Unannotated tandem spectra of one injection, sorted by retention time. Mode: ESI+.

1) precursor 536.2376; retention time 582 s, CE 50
(70.0649 : 1000)
(228.4052 : 645)
(228.4358 : 397)
(112.0872 : 189)
(102.2677 : 184)
(72.0805 : 173)
(63.3792 : 158)

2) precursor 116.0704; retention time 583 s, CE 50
(70.0651 : 1000)
(116.0705 : 222)

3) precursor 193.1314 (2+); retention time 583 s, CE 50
(70.0650 : 1000)
(86.0963 : 168)
(175.1188 : 133)
(288.2032 : 99)
(60.0555 : 62)
(136.0754 : 44)
(116.0706 : 43)
(228.4290 : 27)
(110.0707 : 26)
(158.0924 : 25)
(95.0605 : 24)
(156.1133 : 23)
(69.0697 : 21)
(71.0684 : 20)

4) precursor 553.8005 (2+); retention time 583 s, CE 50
(143.1173 : 1000)
(228.4311 : 843)
(127.0867 : 693)
(155.0820 : 635)
(228.3988 : 516)
(187.1078 : 439)
(936.4922 : 417)
(183.1507 : 275)
(115.0869 : 227)
(419.1487 : 187)

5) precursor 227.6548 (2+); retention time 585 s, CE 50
(70.0650 : 1000)
(84.0807 : 154)
(183.1492 : 76)
(244.1658 : 64)
(86.0964 : 63)
(147.1127 : 59)
(130.0862 : 49)
(129.1022 : 47)

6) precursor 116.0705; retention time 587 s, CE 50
(70.0650 : 1000)
(116.0705 : 211)

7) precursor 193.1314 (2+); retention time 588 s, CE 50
(70.0650 : 1000)
(86.0963 : 163)
(175.1189 : 136)
(288.2030 : 105)
(60.0555 : 59)
(116.0705 : 50)
(158.0924 : 26)
(156.1129 : 23)
(69.0698 : 22)

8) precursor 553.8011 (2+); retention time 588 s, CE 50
(143.1180 : 1000)
(228.4242 : 889)
(155.0815 : 498)
(936.4897 : 464)
(127.0866 : 399)
(187.1077 : 348)
(821.4610 : 236)
(937.4890 : 213)
(835.4789 : 192)
(244.1294 : 185)
(115.0868 : 179)
(653.6829 : 132)
(222.3076 : 124)
(133.1880 : 123)
(157.7158 : 119)

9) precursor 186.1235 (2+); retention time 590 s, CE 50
(70.0650 : 1000)
(228.4172 : 173)
(72.0806 : 169)
(175.1184 : 111)
(274.1878 : 84)
(60.0557 : 50)
(116.0703 : 40)
(93.9431 : 29)
(158.0930 : 29)
(101.6271 : 23)
(55.0538 : 21)
(349.5107 : 20)
(159.1058 : 20)

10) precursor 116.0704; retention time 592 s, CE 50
(70.0650 : 1000)
(116.0705 : 224)

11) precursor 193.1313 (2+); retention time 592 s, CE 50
(70.0650 : 1000)
(86.0963 : 171)
(175.1189 : 141)
(288.2029 : 101)
(60.0556 : 59)
(116.0705 : 45)
(158.0927 : 29)
(156.1133 : 21)
(69.0698 : 21)

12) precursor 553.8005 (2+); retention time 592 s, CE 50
(228.4301 : 1000)
(228.3975 : 485)
(143.1182 : 411)
(155.0808 : 195)
(187.1079 : 154)
(936.4951 : 152)
(150.3949 : 150)
(149.3465 : 147)
(335.9880 : 138)
(127.0866 : 134)
(153.5624 : 133)
(275.3365 : 131)
(125.8553 : 128)
(130.5408 : 128)
(149.4206 : 127)
(156.8226 : 122)
(290.5053 : 119)

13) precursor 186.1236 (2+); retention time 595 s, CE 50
(70.0651 : 1000)
(72.0807 : 207)
(175.1190 : 130)
(228.4059 : 92)
(274.1878 : 79)
(116.0707 : 56)
(158.0921 : 39)
(60.0557 : 38)
(228.4377 : 31)
(142.0975 : 27)
(130.0975 : 22)
(55.0542 : 21)
(115.0870 : 21)

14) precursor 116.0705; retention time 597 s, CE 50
(70.0651 : 1000)
(116.0706 : 227)

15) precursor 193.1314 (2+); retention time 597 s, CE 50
(70.0651 : 1000)
(86.0964 : 133)
(175.1190 : 119)
(288.2026 : 95)
(228.4049 : 70)
(60.0557 : 62)
(116.0707 : 42)
(228.4356 : 31)
(71.0688 : 26)
(271.1776 : 26)
(72.0811 : 23)

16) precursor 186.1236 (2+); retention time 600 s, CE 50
(70.0651 : 1000)
(72.0807 : 177)
(175.1190 : 130)
(274.1873 : 85)
(60.0555 : 47)
(116.0711 : 40)
(158.0927 : 34)
(142.0976 : 30)
(71.0684 : 24)
(228.4051 : 22)
(112.0871 : 22)

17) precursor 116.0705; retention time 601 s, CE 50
(70.0651 : 1000)
(116.0705 : 218)

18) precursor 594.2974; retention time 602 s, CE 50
(70.0650 : 1000)
(171.0771 : 881)
(173.1281 : 866)
(84.0443 : 612)
(226.2683 : 611)
(72.0807 : 576)
(152.9019 : 475)

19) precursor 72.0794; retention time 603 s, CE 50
(55.0542 : 1000)
(72.0807 : 956)
(57.0572 : 139)

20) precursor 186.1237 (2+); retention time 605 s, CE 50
(70.0651 : 1000)
(228.4105 : 412)
(72.0807 : 314)
(175.1192 : 156)
(84.0810 : 82)
(51.6040 : 73)
(56.0019 : 71)
(50.2683 : 70)
(68.0175 : 69)
(214.6462 : 69)
(99.4632 : 68)
(59.5026 : 67)
(108.7542 : 64)

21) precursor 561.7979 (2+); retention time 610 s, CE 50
(228.4123 : 1000)
(143.1180 : 452)
(127.0869 : 325)
(187.1082 : 257)
(851.4752 : 239)
(243.0058 : 116)
(123.7037 : 112)
(295.6230 : 110)
(264.5943 : 100)

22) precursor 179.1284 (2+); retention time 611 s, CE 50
(70.0651 : 1000)
(84.0807 : 291)
(86.0964 : 214)
(130.0863 : 159)
(147.1131 : 123)
(129.1025 : 47)
(69.0697 : 39)
(71.0684 : 36)
(228.4132 : 31)

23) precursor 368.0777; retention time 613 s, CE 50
(86.0965 : 1000)
(153.9823 : 809)
(251.9478 : 468)
(88.0711 : 441)

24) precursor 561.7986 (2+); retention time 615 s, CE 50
(143.1180 : 1000)
(228.4304 : 991)
(952.4882 : 794)
(127.0865 : 774)
(187.1080 : 677)
(228.3992 : 594)
(155.0819 : 534)
(851.4653 : 452)
(953.4933 : 320)
(183.1494 : 313)
(179.9631 : 295)
(133.9674 : 264)
(1094.9835 : 257)

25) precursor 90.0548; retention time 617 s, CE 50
(44.0494 : 1000)
(90.0551 : 45)

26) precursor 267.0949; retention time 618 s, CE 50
(170.0425 : 1000)
(267.0976 : 916)
(152.0320 : 868)
(138.0530 : 420)

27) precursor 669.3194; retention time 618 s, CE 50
(511.2534 : 1000)
(86.0603 : 582)
(155.0815 : 569)
(86.0965 : 511)
(79.0407 : 395)
(95.0886 : 365)

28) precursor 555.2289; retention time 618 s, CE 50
(228.4053 : 1000)
(228.4374 : 411)
(70.0654 : 310)
(64.0717 : 82)
(108.3636 : 78)
(240.5156 : 74)

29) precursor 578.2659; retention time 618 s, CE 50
(70.0651 : 1000)
(228.4187 : 384)
(245.1141 : 244)
(165.2345 : 127)
(344.8365 : 124)
(81.8561 : 116)
(83.7192 : 111)

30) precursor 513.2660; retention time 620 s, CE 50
(70.0651 : 1000)
(443.2830 : 220)
(127.0865 : 189)
(92.9278 : 182)

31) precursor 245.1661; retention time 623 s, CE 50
(70.0650 : 1000)

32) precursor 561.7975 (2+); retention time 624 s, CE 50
(228.4094 : 1000)
(143.1184 : 535)
(851.4813 : 388)
(952.4848 : 380)
(127.0868 : 315)
(187.1066 : 252)
(154.2431 : 207)
(476.1053 : 195)
(218.4249 : 190)
(542.2085 : 183)
(216.4773 : 172)

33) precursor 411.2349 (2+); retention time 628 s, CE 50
(228.4330 : 1000)
(228.4009 : 982)
(127.0867 : 651)
(187.1078 : 276)
(155.0821 : 273)
(197.1043 : 227)
(94.0026 : 154)
(285.2322 : 149)
(669.0266 : 142)
(635.3553 : 138)
(149.9655 : 133)
(461.7109 : 128)
(126.7775 : 121)

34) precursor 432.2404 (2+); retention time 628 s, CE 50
(228.4227 : 1000)
(127.0868 : 667)
(155.0815 : 377)
(596.3171 : 204)
(96.6816 : 197)
(649.7670 : 185)
(154.0340 : 169)
(241.8537 : 165)
(563.4528 : 132)

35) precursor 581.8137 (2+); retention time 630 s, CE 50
(612.3098 : 1000)
(228.4161 : 866)
(143.0815 : 593)
(171.0762 : 549)
(555.2895 : 311)
(143.1177 : 280)
(255.1453 : 274)
(822.4358 : 274)
(183.1486 : 258)
(155.0810 : 245)
(425.2190 : 219)
(493.2032 : 210)
(172.0548 : 190)

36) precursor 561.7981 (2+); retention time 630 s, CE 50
(228.4123 : 1000)
(143.1181 : 461)
(187.1080 : 263)
(952.4928 : 176)
(955.7604 : 158)
(244.1318 : 151)
(155.0818 : 150)
(127.0862 : 149)
(233.7100 : 148)
(280.6758 : 136)
(150.0013 : 134)

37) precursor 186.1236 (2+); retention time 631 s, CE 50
(70.0651 : 1000)
(228.4169 : 365)
(72.0808 : 242)
(175.1193 : 120)
(274.1884 : 105)
(116.0707 : 64)
(151.6833 : 46)
(277.1472 : 43)
(371.8546 : 40)
(55.0543 : 39)
(257.1637 : 39)
(105.3878 : 38)
(140.1438 : 37)
(75.8803 : 36)
(64.6516 : 34)

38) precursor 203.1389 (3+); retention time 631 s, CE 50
(86.0961 : 1000)
(228.4309 : 605)
(228.3995 : 398)
(70.0652 : 322)
(132.1015 : 175)
(160.8131 : 126)

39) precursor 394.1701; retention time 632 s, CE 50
(266.1119 : 1000)
(394.1721 : 788)
(349.1509 : 576)
(291.0120 : 360)

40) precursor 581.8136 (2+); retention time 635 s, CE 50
(228.4178 : 1000)
(612.3124 : 684)
(143.0814 : 564)
(171.0768 : 469)
(183.1489 : 294)
(143.1181 : 260)
(127.0864 : 235)
(555.2880 : 224)
(822.4314 : 212)
(879.4639 : 171)
(992.5178 : 155)
(153.6689 : 146)
(765.0457 : 142)
(603.2003 : 137)
(355.6020 : 135)
(155.0815 : 127)

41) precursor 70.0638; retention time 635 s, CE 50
(70.0651 : 1000)
(43.0542 : 9)
(68.0494 : 9)

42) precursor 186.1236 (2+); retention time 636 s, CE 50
(70.0650 : 1000)
(72.0807 : 202)
(175.1189 : 139)
(274.1873 : 86)
(60.0555 : 59)
(228.4104 : 57)
(116.0702 : 38)
(158.0916 : 34)
(55.0543 : 26)
(257.1603 : 21)

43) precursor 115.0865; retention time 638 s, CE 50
(70.0651 : 1000)
(115.0868 : 59)
(77.4643 : 26)
(100.1432 : 24)
(79.9870 : 24)
(50.6547 : 21)

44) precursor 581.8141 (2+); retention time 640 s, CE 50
(228.4241 : 1000)
(612.3106 : 240)
(143.0817 : 124)
(228.3929 : 114)
(171.0773 : 103)
(127.0863 : 78)
(992.5326 : 68)
(420.1638 : 67)
(726.8910 : 63)
(133.1762 : 61)
(183.1498 : 59)
(417.6407 : 58)
(191.0840 : 55)

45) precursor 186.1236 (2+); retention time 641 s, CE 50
(70.0650 : 1000)
(72.0807 : 202)
(175.1189 : 127)
(274.1874 : 106)
(60.0555 : 54)
(116.0705 : 49)
(158.0923 : 39)
(142.0972 : 24)
(130.0970 : 22)

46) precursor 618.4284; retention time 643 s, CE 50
(86.0965 : 1000)
(70.0652 : 482)
(407.9240 : 400)
(328.2856 : 354)
(583.8018 : 342)
(379.9642 : 339)

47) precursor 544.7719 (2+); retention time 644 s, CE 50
(120.0811 : 1000)
(228.4168 : 528)
(129.1020 : 481)
(143.0814 : 362)
(331.7684 : 296)

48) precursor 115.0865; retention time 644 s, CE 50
(70.0651 : 1000)
(115.0865 : 115)
(76.9556 : 26)
(105.5933 : 25)
(55.4839 : 24)
(94.6790 : 23)
(40.6689 : 21)
(110.3149 : 21)

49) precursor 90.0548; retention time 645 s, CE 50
(44.0494 : 1000)
(90.0551 : 57)

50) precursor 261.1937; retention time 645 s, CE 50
(84.0807 : 1000)
(85.0840 : 622)
(129.1021 : 45)
(244.1733 : 42)
(56.0494 : 38)
(147.1124 : 33)
(148.1165 : 32)
(86.0963 : 32)
(130.1058 : 31)

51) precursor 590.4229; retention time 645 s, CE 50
(228.4181 : 1000)
(70.0652 : 130)
(117.5923 : 120)
(64.8456 : 114)
(154.5516 : 110)
(232.9223 : 100)

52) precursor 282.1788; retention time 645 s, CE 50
(151.0843 : 1000)
(228.4283 : 993)
(282.1803 : 861)
(228.3968 : 668)
(169.0948 : 456)
(228.3820 : 421)
(51.7654 : 384)

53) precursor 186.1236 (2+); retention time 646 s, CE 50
(70.0650 : 1000)
(72.0807 : 184)
(175.1188 : 142)
(274.1871 : 112)
(116.0705 : 47)
(60.0555 : 47)
(158.0922 : 32)
(142.0975 : 29)
(55.0541 : 21)

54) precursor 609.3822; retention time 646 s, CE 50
(228.4175 : 1000)
(70.0651 : 489)
(288.2044 : 160)
(103.5201 : 140)
(65.3701 : 115)
(99.4963 : 106)
(252.2044 : 105)
(75.3006 : 98)

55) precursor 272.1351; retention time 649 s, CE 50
(70.0651 : 1000)
(153.0659 : 715)
(213.0878 : 665)
(195.0766 : 411)
(272.1363 : 393)
(86.0794 : 290)
(89.0976 : 288)
(133.9430 : 267)
(132.9040 : 256)

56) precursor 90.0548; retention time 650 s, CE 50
(44.0494 : 1000)
(90.0548 : 53)

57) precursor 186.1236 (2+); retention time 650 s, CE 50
(70.0650 : 1000)
(72.0807 : 180)
(175.1188 : 127)
(274.1872 : 119)
(60.0555 : 48)
(116.0706 : 45)
(158.0922 : 31)
(142.0977 : 22)
(55.0542 : 21)

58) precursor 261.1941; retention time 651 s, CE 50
(84.0807 : 1000)
(85.0839 : 602)
(244.1732 : 50)
(130.1061 : 40)
(147.1127 : 39)
(129.1024 : 39)
(56.0495 : 34)
(148.1166 : 32)
(86.0966 : 27)
(130.0868 : 21)

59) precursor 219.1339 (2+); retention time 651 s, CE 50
(74.0599 : 1000)
(228.4295 : 627)
(86.0965 : 483)
(72.0808 : 456)
(60.0445 : 423)
(132.1015 : 279)
(70.0650 : 244)
(228.3980 : 204)
(95.0601 : 168)
(56.0496 : 116)
(169.7399 : 102)
(126.0705 : 100)
(67.2039 : 92)

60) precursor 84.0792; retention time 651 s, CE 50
(56.0494 : 1000)
(84.0807 : 671)
(41.0385 : 264)

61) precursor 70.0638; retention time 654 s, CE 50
(70.0650 : 1000)
(43.0542 : 10)
(68.0492 : 6)

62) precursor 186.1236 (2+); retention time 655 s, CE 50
(70.0650 : 1000)
(72.0807 : 185)
(175.1185 : 145)
(228.4260 : 112)
(274.1872 : 86)
(60.0557 : 42)
(116.0706 : 38)
(158.0926 : 36)
(71.0685 : 25)
(130.0983 : 24)
(55.0541 : 22)

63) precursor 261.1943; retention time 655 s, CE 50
(84.0807 : 1000)
(85.0840 : 628)
(244.1736 : 47)
(129.1021 : 44)
(56.0494 : 36)
(130.1060 : 32)
(148.1165 : 27)
(147.1129 : 25)
(86.0965 : 24)
(130.0866 : 23)

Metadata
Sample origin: Escherichia coli
Acquired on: Thermo Orbitrap Exploris 240
Time: 4 h
Material: culture supernatant
Dose: 4x MIC
Strain: clinical isolate
Title: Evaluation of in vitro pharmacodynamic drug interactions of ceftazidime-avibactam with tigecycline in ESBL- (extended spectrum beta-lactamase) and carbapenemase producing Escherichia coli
